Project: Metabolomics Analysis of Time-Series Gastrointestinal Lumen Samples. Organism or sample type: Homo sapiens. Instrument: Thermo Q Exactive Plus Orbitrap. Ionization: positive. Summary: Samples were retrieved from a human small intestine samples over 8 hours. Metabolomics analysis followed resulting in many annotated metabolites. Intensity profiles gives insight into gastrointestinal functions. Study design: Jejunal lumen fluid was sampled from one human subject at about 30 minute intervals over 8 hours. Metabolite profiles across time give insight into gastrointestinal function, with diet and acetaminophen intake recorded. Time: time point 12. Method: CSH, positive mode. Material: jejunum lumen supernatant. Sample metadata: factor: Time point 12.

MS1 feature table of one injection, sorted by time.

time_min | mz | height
2.19 | 550.389 | 4.6e5
2.19 | 438.300 | 4.6e5
2.19 | 320.259 | 2.8e5
2.19 | 379.240 | 1.4e5
2.19 | 408.275 | 1.3e5
2.20 | 214.149 | 5.8e5
2.20 | 870.565 | 3.0e5
2.20 | 604.313 | 2.9e5
2.21 | 549.364 | 4.0e5
2.21 | 546.856 | 3.2e5
2.21 | 464.324 | 2.0e5
2.22 | 524.580 | 9.1e5
2.22 | 214.078 | 8.1e5
2.22 | 214.033 | 5.6e5
2.22 | 1067.213 | 4.0e5
2.22 | 171.150 | 3.4e5
2.22 | 568.410 | 2.9e5
2.22 | 131.592 | 2.4e5
2.22 | 543.348 | 8.6e5
2.22 | 1593.085 | 6.0e5
2.22 | 184.074 | 4.8e5
2.22 | 627.473 | 3.4e5
2.22 | 304.180 | 3.2e5
2.22 | 282.281 | 1.6e5
2.23 | 524.604 | 9.6e5
2.23 | 506.363 | 8.7e5
2.23 | 805.031 | 6.1e5
2.23 | 1099.203 | 4.7e5
2.23 | 608.325 | 4.6e5
2.23 | 1137.709 | 3.8e5
2.23 | 582.428 | 3.0e5
2.23 | 1331.403 | 2.9e5
2.23 | 527.689 | 2.6e5
2.23 | 521.088 | 2.5e5
2.23 | 1332.909 | 1.7e5
2.24 | 337.275 | 5.6e5
2.24 | 554.340 | 5.2e5
2.24 | 136.586 | 5.2e5
2.24 | 842.032 | 4.7e5
2.24 | 1104.217 | 4.6e5
